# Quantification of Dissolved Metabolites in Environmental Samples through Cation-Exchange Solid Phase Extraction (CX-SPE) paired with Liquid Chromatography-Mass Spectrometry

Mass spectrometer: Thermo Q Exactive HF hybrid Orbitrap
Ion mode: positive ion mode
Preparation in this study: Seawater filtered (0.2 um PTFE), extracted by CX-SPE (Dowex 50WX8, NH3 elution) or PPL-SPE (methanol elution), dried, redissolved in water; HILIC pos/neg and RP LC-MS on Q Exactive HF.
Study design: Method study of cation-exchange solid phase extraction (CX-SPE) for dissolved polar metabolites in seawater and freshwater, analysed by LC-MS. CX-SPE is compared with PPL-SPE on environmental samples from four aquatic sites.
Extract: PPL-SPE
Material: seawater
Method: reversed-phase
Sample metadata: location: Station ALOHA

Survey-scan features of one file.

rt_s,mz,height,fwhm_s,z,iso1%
38,156.984,2.6e6,2,-,-
38,272.961,1.9e6,1,-,-
38,233.968,1.7e6,2,-,-
38,119.988,1.6e6,2,-,-
38,136.001,1.3e6,3,-,-
38,245.935,1.2e6,1,-,-
38,115.958,9.0e5,2,-,-
39,260.935,4.2e6,1,-,-
39,262.933,3.4e6,1,-,-
39,251.940,2.8e6,1,-,-
39,338.959,1.9e6,1,-,-
39,229.958,1.6e6,1,-,-
39,297.933,1.1e6,1,-,-
39,277.953,7.6e5,1,-,-
39,264.930,7.6e5,2,-,-
39,236.926,7.2e5,1,-,-
39,221.942,6.7e5,1,-,-
39,237.919,6.5e5,2,-,-
39,208.994,6.4e5,2,-,-
39,294.885,2.1e6,2,-,-
39,268.872,1.7e6,2,-,-
39,292.887,1.4e6,2,-,-
39,167.967,1.4e6,2,-,-
39,296.882,1.3e6,2,-,-
39,304.914,1.3e6,2,-,-
39,321.846,1.2e6,2,-,-
39,278.901,1.1e6,2,-,-
39,302.916,1.1e6,2,-,-
39,336.859,1.1e6,2,-,-
39,228.924,9.4e5,1,-,-
39,319.848,8.5e5,2,-,-
39,310.862,8.2e5,2,-,-
39,270.869,7.7e5,1,-,-
39,323.843,7.6e5,2,-,-
39,337.823,6.2e5,2,-,-
39,252.887,6.1e5,2,-,-
39,394.818,5.6e5,2,-,-
39,198.965,3.6e6,2,1,11
39,157.938,2.7e6,3,1,12
39,311.817,1.7e6,2,-,-
39,242.858,1.4e6,2,-,-
39,184.899,1.3e6,2,-,-
39,313.814,1.2e6,2,-,-
39,328.749,1.1e6,2,-,-
39,330.746,1.0e6,2,-,-
39,178.865,1.0e6,3,-,-
39,309.820,9.5e5,2,-,-
39,396.736,9.4e5,2,-,-
39,183.945,9.2e5,2,-,-
39,186.896,9.0e5,2,-,-
39,282.835,8.5e5,7,-,-
39,398.733,8.2e5,2,-,-
39,177.946,8.1e5,4,-,-
39,338.778,7.9e5,2,-,-
39,214.942,7.9e5,2,-,-
39,202.959,7.7e5,2,-,-
39,444.745,5.9e5,1,-,-
39,368.716,5.8e5,3,-,-
40,234.826,5.1e6,3,1,11
40,232.829,3.4e6,3,1,12
40,275.853,3.1e6,3,-,-
40,217.894,2.8e6,3,-,-
40,174.870,2.6e6,3,1,11
40,302.813,2.6e6,3,-,-
40,215.897,2.4e6,3,-,-
40,304.811,1.4e6,3,-,-
40,173.916,1.2e6,2,-,-
40,219.891,1.1e6,3,-,-
40,192.845,1.1e6,3,-,-
40,233.872,1.0e6,2,-,-
40,190.848,1.0e6,3,-,-
40,231.874,9.8e5,3,-,-
40,238.820,7.2e5,2,-,-
40,504.621,6.8e5,2,-,-
40,512.654,6.5e5,2,-,-
40,514.650,6.5e5,2,-,-
40,225.926,6.1e5,2,-,-
40,246.852,6.0e5,2,-,-
40,506.618,6.0e5,1,-,-
40,364.766,5.8e5,4,-,-
40,292.785,7.9e6,3,1,11
40,350.743,6.4e6,3,1,12
40,348.746,3.0e6,3,1,13
40,273.855,2.1e6,3,-,-
40,296.779,2.1e6,3,-,-
40,360.772,1.9e6,3,-,-
40,277.850,1.8e6,3,-,-
40,300.816,1.7e6,3,-,-
40,362.769,1.6e6,3,-,-
40,418.731,1.6e6,4,-,-
40,250.804,1.5e6,3,-,-
40,308.763,1.4e6,3,-,-
40,420.728,1.3e6,4,-,-
40,476.689,1.2e6,4,-,-
40,248.807,1.1e6,3,-,-
40,175.949,1.1e6,3,-,-
40,358.775,1.1e6,3,-,-
40,306.765,1.1e6,3,-,-
40,366.721,9.5e5,3,-,-
40,310.760,9.3e5,2,-,-
40,536.645,8.9e5,4,-,-
40,291.830,8.3e5,2,-,-
40,416.733,8.2e5,3,-,-
40,368.718,8.0e5,2,-,-
40,480.684,7.7e5,3,-,-
40,594.603,7.4e5,4,-,-
40,175.913,7.4e5,3,-,-
40,534.648,7.1e5,4,-,-
40,289.833,6.7e5,2,-,-
40,333.811,6.1e5,2,-,-
40,200.877,5.9e5,3,-,-
40,290.787,4.5e6,3,1,14
40,466.661,2.6e6,3,1,13
40,424.679,9.9e5,3,-,-
40,194.878,7.8e5,3,-,-
40,393.715,7.5e5,2,-,-
40,356.735,7.4e5,2,-,-
40,252.837,6.5e5,3,-,-
40,422.725,6.5e5,4,-,-
40,252.801,6.2e5,3,-,-
40,410.699,4.3e6,3,1,11
40,408.702,3.9e6,3,1,13
40,526.616,3.8e6,3,1,13
40,468.658,3.2e6,3,1,14
40,354.737,2.7e6,3,-,-
40,524.619,2.6e6,3,1,13
40,584.575,1.8e6,3,-,-
40,586.572,1.7e6,3,-,-
40,406.705,1.6e6,3,-,-
40,530.610,1.4e6,3,-,-
40,642.533,1.4e6,3,-,-
40,646.527,1.1e6,2,-,-
40,478.686,1.1e6,4,-,-
40,542.593,1.1e6,3,-,-
40,588.569,1.0e6,3,-,-
40,392.717,9.7e5,3,-,-
40,426.677,8.8e5,3,-,-
40,414.693,8.5e5,3,-,-
40,544.590,8.4e5,2,-,-
40,482.638,7.9e5,3,-,-
40,522.622,7.6e5,3,-,-
40,192.881,6.6e5,3,-,-
40,602.548,6.6e5,2,-,-
40,596.601,6.5e5,3,-,-
40,486.631,6.1e5,3,-,-
40,830.432,6.0e5,2,-,-
41,702.489,1.8e6,3,-,-
41,700.492,1.5e6,2,-,-
41,644.530,1.5e6,3,-,-
41,704.486,1.4e6,2,-,-
41,390.719,1.2e6,2,-,-
41,391.718,1.2e6,3,-,-
41,582.578,1.2e6,3,-,-
41,464.663,1.0e6,3,-,-
41,484.635,9.6e5,3,-,-
41,472.652,9.1e5,3,-,-
41,698.495,8.3e5,2,-,-
41,640.536,8.1e5,3,-,-
41,540.596,6.8e5,3,-,-
41,654.529,6.7e5,2,-,-
41,718.465,6.5e5,2,-,-
41,592.606,6.2e5,3,-,-
41,828.435,6.1e5,3,-,-
41,658.509,5.9e5,2,-,-
41,660.506,5.8e5,2,-,-
41,716.467,5.8e5,2,-,-
41,389.721,5.7e5,2,-,-
41,432.693,1.3e7,2,-,-
41,138.906,1.1e7,3,-,-
41,318.773,3.8e6,3,-,-
41,260.815,2.6e6,3,-,-
41,98.919,1.6e6,3,-,-
41,142.900,1.1e6,3,-,-
41,798.415,1.0e6,2,-,-
41,706.483,8.4e5,2,-,-
41,800.412,7.5e5,2,-,-
41,600.551,7.1e5,2,-,-
41,728.477,6.0e5,2,-,-
41,738.458,5.9e5,2,-,-
41,655.527,5.9e5,2,-,-
41,663.515,5.6e5,2,-,-
41,653.530,5.6e5,2,-,-
41,256.820,2.6e7,3,-,-
41,254.823,2.0e7,3,-,-
41,314.779,1.9e7,3,-,-
41,372.738,1.5e7,2,-,-
41,430.696,1.3e7,2,-,-
41,258.818,1.3e7,3,-,-
41,374.735,1.3e7,2,-,-
41,198.862,1.2e7,3,-,-
41,196.865,1.2e7,3,-,-
41,316.776,1.2e7,3,-,-
41,312.782,1.2e7,3,-,-
41,490.652,8.8e6,2,-,-
41,370.741,7.8e6,3,-,-
41,488.655,7.8e6,2,-,-
41,140.903,6.7e6,3,-,-
41,434.690,6.2e6,2,-,-
41,548.611,6.1e6,2,-,-
41,428.699,5.8e6,2,-,-
